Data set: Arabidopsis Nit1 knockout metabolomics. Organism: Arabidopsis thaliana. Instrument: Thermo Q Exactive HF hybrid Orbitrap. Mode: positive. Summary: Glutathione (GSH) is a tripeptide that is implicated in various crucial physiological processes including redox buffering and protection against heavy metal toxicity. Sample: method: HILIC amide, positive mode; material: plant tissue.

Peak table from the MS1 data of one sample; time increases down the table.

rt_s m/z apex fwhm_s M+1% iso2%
462 293.0636 3.3e7 2 11 5
462 256.0818 2.7e7 2 12 1
462 272.1342 1.2e7 2 12 3
463 203.1028 3.1e7 3 9 -
463 294.1550 1.5e7 3 17 -
463 228.1080 1.4e7 3 8 -
463 88.0758 2.9e7 3 5 -
464 384.1154 4.0e7 2 21 4
464 135.0475 1.9e7 2 7 4
465 134.0812 1.1e8 4 0 1
465 215.0164 1.9e7 3 7 -
465 146.0635 8.4e7 9 - -
465 98.0602 1.4e7 2 6 -
466 224.0767 2.0e7 2 6 -
466 229.0322 1.7e7 2 8 -
467 127.0503 5.7e7 3 6 -
467 116.0707 5.3e7 4 - -
468 122.0813 1.9e8 3 0 -
469 220.1182 1.7e7 3 9 -
469 428.1767 1.1e7 2 18 6
470 270.0975 3.5e8 2 13 2
471 124.0395 7.3e7 2 6 1
471 134.0813 3.1e7 3 5 -
471 256.0818 1.7e8 3 12 1
472 161.0922 8.5e7 3 6 1
472 171.0766 1.3e7 4 8 -
472 292.1329 1.1e7 3 11 4
472 222.1161 3.6e7 3 9 5
472 116.0707 3.3e7 5 - -
472 233.0635 3.2e7 4 8 1
474 244.1658 1.6e8 3 12 1
475 220.1182 1.8e7 3 9 -
475 242.1866 1.7e7 3 11 6
475 314.1825 1.6e7 3 11 2
475 204.0869 1.5e7 3 9 -
475 248.1131 1.8e7 3 11 1
476 90.0551 1.8e7 1 - -
476 135.0956 1.3e8 1 - -
476 161.0922 6.7e7 3 7 1
477 189.1235 1.7e7 3 8 -
477 116.0707 1.9e7 3 - -
478 135.0956 3.9e8 3 4 -
478 252.1444 5.9e7 3 11 1
478 90.0551 4.8e8 2 0 1
479 132.0656 1.2e8 2 0 1
479 91.0583 2.0e7 2 14 -
479 144.0657 9.9e6 4 8 -
479 90.0551 5.6e8 2 0 1
479 217.1297 8.7e7 2 7 -
479 93.0739 5.9e7 3 3 -
479 91.0584 1.9e7 3 - -
479 280.1394 1.5e7 5 - -
480 343.0430 1.8e7 3 15 7
480 394.1348 3.8e7 3 16 3
480 293.1346 2.5e7 5 11 2
480 322.1135 1.5e7 3 12 -
481 88.0758 1.1e7 9 - -
482 176.0919 1.1e7 4 8 -
482 148.0969 1.4e7 1 13 -
482 90.0551 1.2e8 3 - -
483 161.0922 7.4e7 3 7 1
483 148.0969 2.9e7 2 6 -
484 302.1449 1.8e7 3 11 2
484 307.1003 1.7e7 3 11 2
484 374.1661 1.7e7 3 17 3
484 205.1186 1.2e7 3 8 -
484 323.0744 1.1e7 3 11 6
484 356.0772 1.7e7 2 11 12
484 233.0924 1.8e7 2 13 -
485 266.1601 1.2e7 3 13 -
485 191.1028 4.1e7 2 8 1
485 280.0853 1.0e7 2 12 4
486 129.0659 1.4e8 3 0 -
488 120.0656 6.0e8 2 5 1
488 175.1079 3.5e8 2 8 -
488 74.0601 4.3e7 2 3 -
488 404.1767 1.4e7 2 17 4
488 287.0699 1.4e7 2 10 4
488 116.0707 1.4e7 2 - -
488 189.1235 1.1e7 2 7 -
488 206.1026 1.4e8 3 9 79
488 102.0551 9.5e7 3 5 -
489 74.0602 3.7e7 4 4 -
489 210.0763 4.8e7 3 9 1
489 205.1186 2.7e7 3 8 -
489 221.0957 2.5e7 3 - -
491 129.0660 1.0e7 3 - -
492 233.1135 7.0e7 3 10 1
492 74.0602 1.6e7 3 - -
492 278.1238 1.4e7 7 - -
492 244.0948 1.3e7 3 7 -
493 134.0813 8.4e7 3 5 1
494 146.0635 9.3e7 42 6 5
494 116.0708 1.4e7 6 - -
494 88.0758 1.2e7 11 - -
494 124.0394 8.9e7 1 1 -
494 314.1098 1.2e7 5 13 -
495 76.0394 1.1e7 1 - -
495 124.0395 1.8e8 2 3 -
495 125.0428 1.1e7 4 2 -
496 256.0818 7.2e8 4 12 1
497 124.0395 1.0e8 2 6 1
497 116.0708 1.1e7 2 - -
497 175.1079 2.4e8 2 7 -
497 76.0394 1.1e8 3 2 -
497 142.0977 4.6e7 3 6 -
497 224.1131 2.4e7 3 8 -
497 157.0973 1.1e7 2 7 -
498 305.1346 6.0e7 2 13 1
498 365.1058 1.3e7 7 13 4
498 247.1291 3.1e7 3 10 1
499 418.1559 8.0e7 3 16 4
499 325.1132 5.7e7 3 12 2
499 145.0497 4.6e7 3 7 1
499 343.1239 2.2e7 3 15 3
499 400.1454 1.4e7 2 15 -
499 198.0974 1.3e7 4 7 -
499 263.0877 1.1e7 2 13 7
500 360.1504 4.6e8 5 14 3
500 127.0391 4.9e7 2 6 -
500 85.0285 4.0e7 3 5 -
500 97.0286 4.0e7 3 6 -
500 180.0868 2.1e7 4 7 -
500 163.0602 2.0e7 3 6 -
500 289.0921 1.6e7 5 13 -
501 568.1879 1.7e7 3 26 8
501 226.0712 3.0e7 3 11 -
501 292.1329 1.8e7 3 12 4
501 162.0762 4.5e7 3 7 1
502 194.0848 1.6e8 3 7 4
502 145.0497 2.1e7 3 - -
503 408.1141 1.2e7 2 18 -
503 195.0688 1.2e7 2 8 4
503 293.1169 1.6e7 3 - -
503 256.1294 1.4e8 3 12 1
503 245.1135 1.0e7 2 12 -
504 332.1555 1.5e7 3 11 4
504 249.1084 1.5e7 4 10 -
504 231.1165 1.3e7 19 - -
505 191.1028 4.2e8 3 8 1
505 174.0763 1.7e7 3 8 -
505 166.0534 1.5e7 3 7 5
506 145.1449 6.7e8 2 7 -
506 128.1183 1.2e7 3 6 -
507 147.0763 2.3e8 1 - -
507 205.1185 2.3e7 2 9 -
507 84.0445 1.1e7 1 - -
507 198.1239 1.3e7 2 13 -
508 258.1103 2.7e9 5 9 1
508 147.0764 1.7e9 2 - -
508 515.2133 8.6e7 2 18 4
508 64.5261 2.8e7 4 - -
508 64.5272 1.9e7 4 - -
508 156.1496 1.1e7 3 8 -
509 104.1071 2.1e7 4 - -
509 247.0579 1.2e7 4 - -
510 131.0533 6.7e7 4 2 -
510 147.0764 2.7e9 2 6 1
510 130.0500 1.2e9 4 5 1
510 101.0711 2.7e7 4 - -
511 84.0445 1.3e8 4 5 -
511 152.1079 2.4e7 3 4 -
511 148.0738 2.0e7 4 - -
512 130.0539 1.4e7 4 - -
513 134.0561 1.1e7 2 - -
513 177.0620 6.5e7 3 5 -
514 106.0500 3.4e8 3 3 1
514 131.0533 3.4e7 3 - -
514 279.1190 3.4e7 3 10 1
514 88.0394 1.9e7 3 - -
514 244.1294 9.9e6 3 13 -
515 60.0447 2.5e7 3 2 -
515 219.0977 1.6e7 3 9 -
517 147.0765 5.4e8 3 - -
517 84.0445 2.6e7 2 - -
518 133.0608 1.5e9 3 0 1
518 87.0554 8.0e7 2 3 -
518 134.0640 6.6e7 3 1 -
518 116.0343 6.5e7 3 4 -
518 87.0554 7.1e7 3 4 -
518 499.1351 1.0e7 3 22 10
519 151.0793 2.7e7 2 - -
520 150.0645 2.1e7 2 - -
521 148.0604 3.2e9 3 6 1
521 84.0445 1.9e8 3 5 -
521 102.0551 1.1e8 3 5 -
521 151.0793 4.7e7 3 5 -
521 131.0533 3.3e7 3 2 -
521 149.0576 1.3e7 3 - -
521 147.0766 3.3e8 8 - -
521 286.0924 4.9e7 5 14 -
522 220.0818 1.0e7 2 - -
522 113.0710 1.0e7 2 - -
523 176.1031 6.7e8 4 7 1
523 159.0766 2.4e8 4 7 1
523 229.1298 3.1e7 5 10 -
523 102.0551 2.6e7 2 - -
523 113.0710 1.6e7 3 5 -
523 351.1991 1.3e7 3 12 -
523 214.1664 1.2e7 3 8 -
523 116.0707 1.0e7 5 - -
524 202.1916 7.5e7 2 11 -
525 164.0919 1.1e7 4 5 -
526 188.1759 3.1e8 2 9 -
526 216.0634 2.2e7 3 5 -
527 170.0926 7.1e7 4 8 -
527 217.1549 3.2e7 2 11 -
527 84.0445 2.3e7 2 - -
527 282.1186 1.2e7 3 11 -
527 148.0795 1.2e7 7 - -
527 252.1080 1.1e7 3 13 -
527 203.1505 1.1e8 2 8 -
528 485.1196 9.1e7 3 19 12
530 131.1291 4.1e9 6 0 -
530 178.0356 1.8e7 3 - -
530 114.1027 2.8e8 5 6 -
530 132.1323 2.3e8 5 0 -
530 188.1759 2.3e8 3 9 -
530 132.1262 6.2e7 5 6 -
530 72.0809 2.9e7 5 - -
530 60.0559 1.1e7 4 - -
531 66.0684 1.1e7 2 - -
532 324.2469 1.2e7 5 11 -
533 348.0708 1.3e7 4 11 -
534 146.0635 6.4e7 36 - -
534 202.1916 1.4e7 4 13 -
536 147.0765 3.2e7 2 6 -
536 471.1042 2.1e7 2 18 13
536 337.1245 1.3e7 2 15 -
536 203.1505 1.2e8 3 8 -
536 219.0978 5.5e7 2 9 -
536 258.1104 1.3e7 5 8 -
536 161.1398 1.1e7 3 7 -
537 308.0914 1.0e8 2 10 4
537 188.1758 3.2e7 4 - -
540 244.0930 1.6e8 3 10 1
541 184.0635 1.1e7 5 - -
543 367.1396 3.2e8 5 11 2
543 74.0237 1.0e7 1 11 -
544 184.0734 2.4e9 8 5 1
544 137.0637 6.4e7 3 4 2
544 134.0448 6.8e8 3 0 1
544 88.0394 5.7e7 2 3 -
544 116.0343 4.2e7 3 4 -
544 135.0482 3.0e7 3 2 -
544 74.0237 1.8e7 2 6 -
545 188.1759 6.5e7 2 9 -
545 179.1286 5.2e7 3 19 -
545 357.2500 4.9e7 3 16 2
546 185.1285 1.1e7 3 24 -
546 369.2500 1.0e7 3 21 -
546 314.1954 3.3e7 2 8 -
546 132.1263 2.2e7 2 4 -
546 238.0382 1.3e7 5 6 3
547 131.1292 1.5e9 2 0 -
547 114.1027 9.8e7 2 6 -
547 132.1325 8.1e7 2 3 -
547 72.0809 1.0e7 2 - -
547 300.1194 1.5e7 3 13 -
547 309.1295 4.5e8 5 12 2
547 291.1190 1.8e7 5 13 -
548 205.0822 1.1e7 3 6 -
549 175.1443 1.6e8 2 9 -
550 189.1598 1.2e9 3 10 -
550 174.0763 5.1e7 4 8 -
550 130.0864 1.3e7 2 5 -
550 276.1193 1.2e7 3 12 -
550 321.1295 1.2e7 6 15 -
551 123.5943 1.5e7 2 - -
552 246.1815 8.9e7 2 11 -
552 295.1139 3.9e7 9 11 2
552 268.1030 2.8e7 6 11 2
552 311.1170 1.3e7 7 19 -
552 292.1029 1.2e7 7 - -
553 261.1448 2.9e7 2 12 1
555 310.1135 1.1e8 8 - -
555 161.1286 2.3e7 3 8 -
555 72.0809 2.5e7 2 4 -
555 89.1074 2.2e7 3 4 -
555 275.1352 1.8e7 2 11 -
557 307.0962 1.4e7 2 9 5
559 164.0740 6.7e8 4 7 5
559 102.0551 2.3e8 4 4 -
559 156.0769 3.0e8 6 6 -
559 110.0714 2.4e7 5 6 -
562 170.0925 1.0e7 4 8 -
562 360.1504 5.8e7 3 12 3
563 234.1815 3.3e7 2 9 -
564 338.1860 2.0e7 3 - -
564 175.1191 2.1e9 6 7 1
564 349.2311 9.7e7 3 12 2
564 176.1162 2.9e7 6 4 5
565 358.1854 1.6e7 8 - -
566 109.0286 1.3e7 2 6 -
567 102.0551 2.2e7 9 - -
567 522.2035 3.8e7 3 20 5
568 102.0552 1.6e7 2 - -
570 147.1129 1.8e8 2 7 1
570 130.0864 5.0e7 4 7 -
570 355.1551 1.0e7 3 14 -
571 164.0741 3.7e7 6 - -
575 301.2238 1.3e7 4 15 1
576 133.0972 1.4e8 4 0 -
576 116.0707 1.0e8 4 6 -
576 115.0868 2.9e7 4 1 -
576 326.1271 1.2e7 6 13 -
577 293.1822 1.2e8 3 12 1
577 411.2719 1.2e7 2 23 4
578 304.1871 9.9e6 2 15 -
579 360.1505 9.9e6 3 15 -
581 664.1172 2.3e7 2 23 6
582 184.0735 1.8e8 8 5 -
582 399.1451 3.6e7 3 17 4
582 261.0374 1.5e7 4 7 2
583 225.0161 2.0e7 3 7 1
583 127.0391 1.5e7 4 7 -
583 243.0267 1.4e7 4 7 -
584 278.0639 1.8e7 3 6 2
584 263.0877 4.3e7 5 9 1
584 374.1297 1.5e7 3 13 3
585 335.0741 1.1e8 2 10 3
587 293.1822 2.1e7 5 12 -
587 337.1721 1.2e7 6 12 2
588 271.0692 6.0e7 4 8 2
591 291.1302 2.1e7 2 11 2
592 204.0869 1.3e8 3 9 1
592 138.0551 2.3e7 3 9 -
592 186.0763 4.2e7 3 9 1
595 485.1619 4.4e7 2 18 4
596 389.0960 1.2e7 4 12 3
600 304.1506 8.7e8 2 13 2
600 286.1400 1.5e7 2 12 -
602 160.1810 3.3e7 2 9 -
602 82.5372 2.1e7 1 2 -
602 151.0354 1.9e8 4 2 14
602 110.0088 9.6e7 3 4 15
602 128.0194 6.3e7 3 3 16
602 265.0160 3.7e7 3 27 27
602 241.9999 1.9e7 3 25 28
602 111.0096 1.3e7 3 5 4
603 152.0361 2.1e7 3 9 7
603 94.0452 1.7e7 3 - -
603 202.9974 1.3e7 3 10 15
603 169.0460 1.3e7 4 11 14
603 589.0323 1.1e7 2 29 16
603 405.0099 1.4e7 2 10 -
605 146.1653 5.3e8 5 7 -
605 129.1387 3.6e7 26 7 -
605 112.1122 1.3e7 2 7 -
606 304.1507 3.8e7 2 13 1
606 307.0836 8.3e7 2 24 -
606 613.1600 6.1e7 2 25 10
606 184.0736 1.3e7 3 6 -
606 318.0683 1.1e7 2 31 -
607 110.0088 1.5e7 3 - -
609 146.1652 3.7e8 3 - -
611 146.1652 3.8e8 6 - -
612 151.0354 1.9e7 5 - -
615 146.0639 4.3e7 24 - -
618 84.9598 1.3e7 1 - -
619 146.1652 5.0e8 4 - -
619 125.9864 4.5e7 7 3 1
619 84.9598 2.2e7 6 - -
619 112.1122 1.1e7 9 - -
619 167.0130 2.8e7 6 7 -
621 146.1652 4.0e8 2 - -
624 146.1652 3.5e8 8 - -
625 308.2183 1.4e7 19 15 -
633 146.1652 2.7e8 4 - -
636 146.1652 2.7e8 3 - -
636 146.0638 4.4e7 6 - -
651 146.0638 3.9e7 13 - -
655 146.1652 1.9e8 3 - -
657 146.0638 4.1e7 4 - -
659 146.0638 3.9e7 4 - -
663 146.1652 1.5e8 2 - -
663 146.0637 3.7e7 4 - -
666 146.1652 1.4e8 11 - -
666 146.0636 4.3e7 21 - -
668 231.1164 1.4e7 154 11 5
669 214.0898 1.4e8 168 11 4
680 146.1652 6.5e7 6 - -
688 146.1652 6.6e7 3 0 -
688 146.0636 3.8e7 3 - -
694 146.0636 3.4e7 5 - -
701 146.0636 3.8e7 27 0 -
714 146.1652 1.8e7 3 - -
721 146.1652 1.9e7 6 - -
724 146.1653 1.6e7 4 - -
730 146.1653 1.6e7 8 - -
730 146.0636 3.1e7 11 - -
735 146.0636 3.1e7 21 - -
735 146.1653 1.4e7 6 - -
742 146.1653 1.2e7 4 - -
757 146.0635 2.6e7 5 - -
763 146.0636 2.6e7 26 - -
790 146.0636 1.9e7 5 - -
796 146.0636 1.9e7 14 - -
806 146.0636 1.8e7 3 - -
815 146.0635 1.7e7 7 - -
818 146.0635 1.6e7 5 - -
822 146.0636 1.5e7 6 - -
